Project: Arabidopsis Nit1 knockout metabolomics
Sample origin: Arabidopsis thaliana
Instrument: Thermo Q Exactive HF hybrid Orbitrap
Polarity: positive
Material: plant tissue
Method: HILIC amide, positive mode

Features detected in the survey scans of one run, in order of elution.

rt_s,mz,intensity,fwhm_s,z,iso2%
348,388.1464,4.6e6,3,1,8
348,387.1261,2.5e6,3,1,10
348,401.1416,1.8e6,3,1,13
348,119.0527,1.6e6,2,-,-
348,181.0354,1.4e6,3,-,-
348,85.7702,7.1e5,3,-,-
348,235.1192,5.8e5,3,-,-
348,573.4886,3.6e6,2,1,-
348,404.1557,3.4e6,3,1,-
348,575.5043,2.7e6,2,1,8
348,365.0705,1.8e6,4,1,9
348,850.5455,1.6e6,2,1,-
348,225.0760,1.4e6,3,1,-
348,381.0443,1.3e6,3,1,13
348,852.5600,1.1e6,2,1,12
348,835.5338,7.9e5,2,1,-
348,833.5188,6.6e5,2,1,-
348,334.1558,6.6e5,3,1,-
349,470.2867,7.0e5,3,1,-
349,631.2771,1.2e6,3,1,-
350,355.1183,9.3e5,3,1,-
350,499.1694,7.5e5,2,-,-
350,490.2290,6.2e5,2,-,-
350,338.1240,1.3e6,3,1,-
350,500.1768,1.3e6,3,1,-
350,226.1078,7.9e5,3,-,-
350,130.0653,6.0e5,3,-,-
351,161.0923,2.8e6,2,1,-
351,538.1314,2.4e6,2,1,9
351,522.1591,1.7e6,2,1,-
351,152.0742,1.6e6,2,-,-
351,144.0658,8.2e5,3,-,-
351,312.1083,6.6e5,4,1,-
351,214.1021,5.7e5,9,-,-
352,339.0717,6.2e5,4,-,-
352,126.0664,3.8e6,1,1,-
352,134.0635,1.1e6,2,-,-
353,314.0923,7.0e5,3,-,-
353,172.0971,1.1e6,4,1,-
353,339.1080,7.3e5,3,1,-
354,88.0758,3.9e6,9,-,-
354,310.0782,7.4e5,2,-,-
354,60.0560,7.4e5,9,-,-
355,118.0654,2.0e6,4,-,-
355,66.1280,8.3e5,3,-,-
356,552.2084,3.0e6,3,1,7
356,433.1135,2.0e6,4,1,-
356,617.1486,1.4e6,4,1,6
356,633.1225,9.9e5,4,-,-
356,287.0553,8.7e5,3,1,-
356,420.1667,8.0e5,2,-,-
356,573.1381,6.9e5,2,1,-
356,130.0501,3.1e6,74,-,-
356,398.1849,3.0e6,3,1,5
356,158.0814,2.7e6,13,-,-
356,358.1498,2.2e6,4,1,-
356,144.9824,2.1e6,30,1,47
357,541.3589,5.7e5,2,-,-
357,340.0792,2.5e6,3,-,-
357,219.1164,2.5e6,3,1,-
357,409.0902,1.8e6,2,1,-
357,719.1230,1.6e6,3,1,16
357,393.1161,1.1e6,2,1,-
358,354.1764,3.6e6,3,1,-
358,91.0544,1.1e6,3,-,-
358,175.1443,9.4e5,3,-,-
358,118.0653,2.0e6,12,-,-
358,130.0652,1.7e6,1,-,-
358,383.1277,5.1e6,2,1,27
358,147.0442,2.7e6,5,1,-
358,344.1028,1.5e6,2,-,-
358,119.0493,1.5e6,5,-,-
358,165.0583,1.2e6,3,-,-
358,350.0870,1.1e6,2,-,-
358,147.0476,1.1e6,3,-,-
358,499.1479,6.7e5,1,-,-
358,221.0847,5.9e5,2,-,-
359,381.1121,2.6e6,2,1,-
359,500.1557,2.5e6,2,1,-
359,496.1064,2.0e6,2,1,-
359,479.0793,1.7e6,2,1,-
359,312.1083,1.6e6,3,1,-
359,366.1012,1.4e6,2,-,-
359,380.1040,1.1e6,3,-,-
359,365.0932,1.1e6,2,-,-
359,236.1396,1.1e6,4,-,-
359,558.1913,1.1e6,2,-,-
359,219.0592,8.8e5,4,-,-
359,99.7785,7.6e5,2,-,-
359,245.1863,6.9e5,4,-,-
359,92.0371,6.8e5,2,-,-
359,217.0434,5.8e5,2,-,-
359,132.0809,5.7e5,2,-,-
359,377.1461,2.7e6,3,1,-
359,448.2027,8.2e5,2,-,-
360,299.0701,1.8e6,3,-,-
360,528.1804,8.7e5,3,-,-
360,418.1920,1.6e6,2,1,-
360,77.0389,6.5e5,5,-,-
361,483.1220,3.6e6,3,1,8
361,449.0688,3.6e6,2,1,-
361,498.1700,2.8e6,2,1,-
361,351.1016,2.6e6,2,1,-
361,189.0483,2.2e6,2,1,-
361,207.0472,2.1e6,3,-,-
361,350.0939,1.8e6,3,-,-
361,174.0374,1.4e6,3,-,-
361,321.1448,1.1e6,5,1,-
361,388.1813,1.1e6,2,1,-
361,92.2759,1.0e6,2,-,-
361,117.0574,9.8e5,3,-,-
361,173.0297,8.9e5,2,-,-
361,162.0374,8.0e5,2,-,-
361,190.0562,8.0e5,3,-,-
361,304.0426,7.8e5,2,-,-
361,149.0296,7.5e5,2,-,-
361,480.1591,6.9e5,2,-,-
361,335.0829,6.9e5,2,-,-
361,207.0076,6.6e5,3,-,-
361,92.2778,6.6e5,2,-,-
361,571.3598,6.1e5,3,1,-
361,336.0907,6.0e5,2,-,-
361,156.0683,6.0e5,3,-,-
361,485.1659,1.9e6,5,1,-
361,336.1167,7.7e5,2,-,-
361,155.0605,5.6e5,3,-,-
362,90.0915,1.4e6,3,-,-
362,310.0781,1.1e6,3,-,-
362,148.0250,7.7e5,3,-,-
362,117.1025,5.7e5,3,-,-
363,442.2555,1.4e6,3,1,-
363,139.0839,8.6e5,3,-,-
363,432.0965,8.1e5,2,-,-
363,279.1344,3.7e6,4,1,-
363,141.0870,2.0e6,3,1,-
363,226.0794,1.9e6,2,-,-
363,353.1171,1.4e6,4,1,-
363,407.0681,1.3e6,4,1,-
363,92.0370,9.0e5,2,-,-
363,391.0940,8.7e5,3,1,-
364,146.0636,4.6e6,25,-,-
364,703.1493,4.1e6,5,1,10
364,88.0759,4.0e6,16,-,-
364,471.2708,4.0e6,3,1,4
364,507.1481,3.6e6,3,1,-
364,502.1927,2.3e6,3,1,-
364,523.1221,2.1e6,3,1,-
364,340.1609,1.3e6,2,-,-
364,381.0399,1.2e6,5,-,-
364,84.0446,1.1e6,68,-,-
364,367.1693,9.4e5,3,-,-
364,385.1247,8.9e5,6,-,-
364,720.1266,7.0e5,6,-,-
364,206.1214,6.4e5,2,-,-
364,213.1349,7.4e5,2,-,-
365,148.0606,1.9e6,6,-,-
365,719.1233,1.8e6,6,-,-
365,160.1334,1.1e6,2,-,-
365,325.1037,6.6e5,3,1,-
365,238.1079,6.1e5,4,-,-
365,147.0764,5.7e5,6,-,-
366,516.1808,3.1e6,2,1,-
366,339.1056,1.0e6,2,-,-
366,334.1501,9.8e5,2,-,-
366,355.0795,9.1e5,2,1,-
366,595.1667,7.9e5,5,1,-
367,60.0558,2.3e6,2,-,-
367,170.0927,1.8e6,3,1,-
367,356.1346,1.3e6,2,1,-
368,487.1932,7.1e5,2,-,-
368,141.0006,1.7e6,11,-,-
368,118.0977,7.8e5,3,-,-
368,306.1453,6.0e5,3,1,-
369,118.0653,1.9e6,13,-,-
369,400.1357,1.3e6,4,1,7
369,61.0530,1.1e6,3,-,-
369,61.0593,1.1e6,3,-,-
369,247.1770,5.5e5,3,-,-
370,388.1212,3.1e6,2,1,8
370,561.2199,1.1e6,3,1,7
370,328.1369,9.3e5,2,-,-
370,84.0446,9.1e5,4,-,-
370,265.1776,7.0e5,22,-,-
370,137.0460,8.9e5,3,-,-
371,329.0729,1.0e6,3,1,13
371,502.1716,6.2e5,4,1,-
371,472.1611,5.6e5,5,1,-
371,540.1276,1.1e6,3,1,-
371,351.0549,6.3e5,3,-,-
371,367.0288,5.6e5,3,1,19
371,524.1538,5.4e5,3,1,-
372,355.0965,1.2e6,2,1,-
372,136.0760,9.2e5,2,-,-
372,162.0950,6.5e5,3,-,-
372,102.1279,1.8e6,8,-,-
373,339.1067,8.9e5,3,1,-
373,865.2178,7.1e5,3,1,17
373,245.1323,6.4e5,4,1,-
373,355.0798,5.6e5,3,1,-
373,219.1707,5.4e5,5,1,-
373,374.1453,3.4e6,3,1,3
373,395.0747,3.3e6,3,1,7
373,388.1609,2.2e6,2,1,-
373,372.1296,1.8e6,4,1,-
373,379.1005,1.3e6,3,1,-
373,495.1846,7.9e5,2,1,-
373,409.0209,7.8e5,3,1,-
373,511.1585,6.4e5,2,1,-
374,255.1127,7.7e5,3,-,-
374,405.1529,5.9e5,3,-,-
374,389.1788,5.7e5,3,1,-
374,378.0594,5.6e5,2,-,-
375,270.1552,3.4e6,3,1,-
375,234.0201,2.1e6,3,1,8
375,418.2290,2.0e6,3,1,-
375,240.1016,1.5e6,3,1,-
375,227.1063,6.6e5,3,-,-
375,266.1504,4.4e6,3,1,-
375,196.0642,3.8e6,4,1,3
375,261.0950,3.6e6,3,1,-
375,256.1395,3.0e6,3,1,-
375,277.0689,2.6e6,3,1,6
375,102.1279,1.6e6,13,-,-
375,239.1129,1.6e6,3,1,25
375,284.1709,1.3e6,3,1,-
375,352.1609,5.5e5,5,1,-
377,118.0864,2.0e6,16,-,-
377,559.1432,1.5e6,2,1,5
377,310.1654,1.1e6,2,2,-
377,575.1171,1.1e6,3,1,11
377,339.0716,8.5e5,3,-,-
377,405.1163,8.4e5,2,1,-
377,487.1242,6.9e5,3,1,-
377,554.1878,6.7e5,3,1,-
377,179.0705,6.3e5,3,1,-
377,389.1424,5.9e5,2,-,-
378,88.0759,3.9e6,3,-,-
378,84.0445,1.0e6,11,-,-
378,428.1777,9.4e5,2,-,-
379,473.2023,7.9e5,3,1,-
379,150.0552,4.7e6,3,1,-
379,146.0636,4.2e6,7,-,-
379,326.1273,1.6e6,5,1,-
379,348.1093,1.0e6,4,1,-
379,364.0833,6.9e5,5,1,15
379,370.1647,5.4e5,4,1,-
380,163.1330,2.1e6,39,-,-
380,371.1851,1.3e6,3,-,-
380,351.0879,7.8e5,4,1,10
380,88.0758,4.2e6,6,-,-
380,151.0789,2.4e6,3,1,5
380,118.0864,2.4e6,3,-,-
380,313.1320,1.7e6,3,1,-
380,292.1296,1.2e6,3,1,-
380,357.1696,1.1e6,2,1,-
380,517.2037,9.8e5,2,1,-
380,335.1140,9.6e5,3,1,-
380,358.1897,9.5e5,3,1,-
380,538.1329,8.5e5,2,1,-
380,276.1347,7.1e5,2,-,-
380,192.1055,6.0e5,2,-,-
380,465.2214,6.0e5,3,1,-
380,522.1588,5.5e5,2,-,-
381,308.1133,1.0e6,2,1,-
381,492.1483,3.0e6,3,1,-
381,249.1271,2.7e6,2,1,4
381,515.2244,6.3e5,2,1,-
381,205.1009,2.1e6,2,1,5
381,152.0569,8.2e5,3,-,-
381,231.1341,5.6e5,3,1,-
382,74.0967,1.1e6,3,-,-
382,210.1129,5.5e5,3,-,-
382,207.1383,6.7e5,3,1,-
382,495.1841,5.8e5,3,1,-
382,473.2024,5.6e5,3,-,-
382,214.1009,5.5e5,15,-,-
383,511.1584,8.0e5,3,1,-
383,619.2770,3.3e6,3,1,8
383,395.1320,3.3e6,2,1,5
383,146.1653,2.9e6,6,-,-
383,195.1230,2.3e6,2,1,-
383,362.0850,8.2e5,2,-,-
383,522.1016,6.4e5,2,-,-
383,409.0208,6.3e5,2,-,-
383,570.2191,5.5e5,2,1,-
384,74.0965,1.6e6,3,-,-
384,378.2062,1.4e6,3,1,-
384,310.1652,4.2e6,2,2,-
384,150.1127,1.9e6,3,1,-
385,373.0900,1.2e6,3,1,-
385,357.1161,7.8e5,3,-,-
385,380.1918,5.8e5,3,1,-
385,352.1607,1.9e6,3,1,-
385,232.1199,1.1e6,17,-,-
386,214.0777,7.5e5,46,-,-
386,88.0758,4.0e6,3,-,-
386,398.2029,6.1e5,2,-,-
387,361.0901,2.3e6,3,1,7
387,345.1162,2.2e6,2,1,-
387,368.1921,1.6e6,2,1,-
387,502.1716,5.5e5,3,1,-
387,353.1349,2.4e6,2,1,-
387,358.1502,1.7e6,5,1,-
387,102.1279,1.4e6,4,-,-
387,386.1815,9.1e5,4,1,-
387,379.0795,8.5e5,4,1,11
388,363.1056,6.7e5,4,1,-
388,158.0272,4.8e6,23,1,4
388,141.0006,1.8e6,23,-,-
388,443.1601,7.6e5,3,1,-
388,214.0804,7.4e5,10,-,-
388,77.0390,5.6e5,24,1,-
389,333.1562,2.3e6,3,1,-
389,231.1706,1.4e6,3,1,-
389,214.1019,6.1e5,10,-,-
389,465.0969,5.1e6,2,1,3
389,233.1863,7.2e5,18,-,-
389,146.1654,4.1e6,8,1,-
389,74.0966,2.1e6,8,-,-
391,151.0967,1.8e6,3,-,-
391,313.1498,1.2e6,3,1,-
391,88.0758,4.4e6,8,-,-
391,351.1057,3.1e6,3,1,6
392,74.0966,2.2e6,3,-,-
392,290.1980,2.7e6,2,1,-
392,249.0873,9.0e5,3,1,-
392,181.0532,6.0e5,5,-,-
393,118.0864,2.6e6,11,-,-
393,309.0585,7.3e5,2,-,-
393,146.0636,4.2e6,2,-,-
393,398.1927,2.3e6,2,1,-
393,90.0915,7.4e5,3,-,-
394,353.1348,4.8e6,3,1,-
394,700.2822,1.4e6,3,1,9
394,160.0759,7.5e5,4,-,-
394,216.0980,7.3e5,3,-,-
394,118.0653,1.9e6,14,-,-
395,138.1279,3.6e6,2,1,-
395,417.1599,3.3e6,2,1,-
395,234.0984,3.3e6,3,1,10
395,136.1123,3.2e6,1,1,-
395,185.1235,3.1e6,2,-,-
395,103.5383,2.4e6,2,-,-
395,103.5405,1.5e6,2,-,-
395,63.0258,1.3e6,2,-,-
395,134.0966,1.1e6,2,-,-
395,170.1001,1.1e6,2,-,-
395,110.0966,9.7e5,2,-,-
395,396.1516,8.9e5,2,-,-
395,63.0269,8.5e5,2,-,-
395,91.0544,6.2e5,3,-,-
395,146.0636,4.0e6,3,-,-
395,436.1439,1.3e6,4,1,-
395,532.0749,1.0e6,4,1,20
395,84.0445,1.0e6,18,-,-
395,459.2199,9.1e5,3,-,-
395,516.1011,8.7e5,4,1,-
395,84.9114,8.2e5,5,-,-
395,584.2349,8.1e5,2,-,-
395,452.1178,7.6e5,4,-,-
395,92.0370,7.3e5,2,-,-
395,218.1211,7.1e5,3,-,-
396,306.1452,2.3e6,2,1,-
396,358.1140,1.4e6,6,1,-
396,468.2083,1.3e6,2,-,-
396,129.1024,9.3e5,4,-,-
396,155.0341,7.9e5,3,-,-
396,235.1479,5.5e5,4,-,-
396,199.0637,7.6e5,3,-,-
397,443.2982,3.7e6,2,1,-
397,164.1106,1.0e6,3,1,-
397,545.1985,6.8e5,3,1,-
397,355.1182,3.2e6,3,1,-
397,179.1069,2.8e6,3,1,-
397,339.1193,2.4e6,2,1,-
397,225.0760,1.5e6,3,1,-
397,325.1075,1.5e6,3,1,-
397,163.1119,1.1e6,2,1,11
397,319.1406,1.1e6,2,-,-
397,341.1237,1.0e6,3,1,27
397,105.0701,7.8e5,2,-,-
397,144.0657,6.5e5,5,-,-
398,235.1114,2.6e6,3,1,-
398,381.1155,8.0e5,2,-,-
398,153.0759,6.4e5,2,-,-
398,214.0804,6.0e5,14,-,-
399,386.1814,3.0e6,4,1,3
399,161.0633,1.8e6,2,-,-
399,132.0843,6.8e5,2,-,-
399,147.0766,6.4e5,6,-,-
399,88.0759,4.7e6,5,-,-
399,303.1457,3.5e6,2,1,-
399,552.2086,3.3e6,3,1,7
399,145.1086,2.2e6,3,1,-
399,176.0743,1.2e6,2,-,-
399,379.0432,8.8e5,2,1,-
399,363.0694,7.1e5,2,-,-
399,132.0769,6.7e5,2,-,-
399,130.0865,5.8e5,3,-,-
400,146.0636,4.2e6,13,-,-
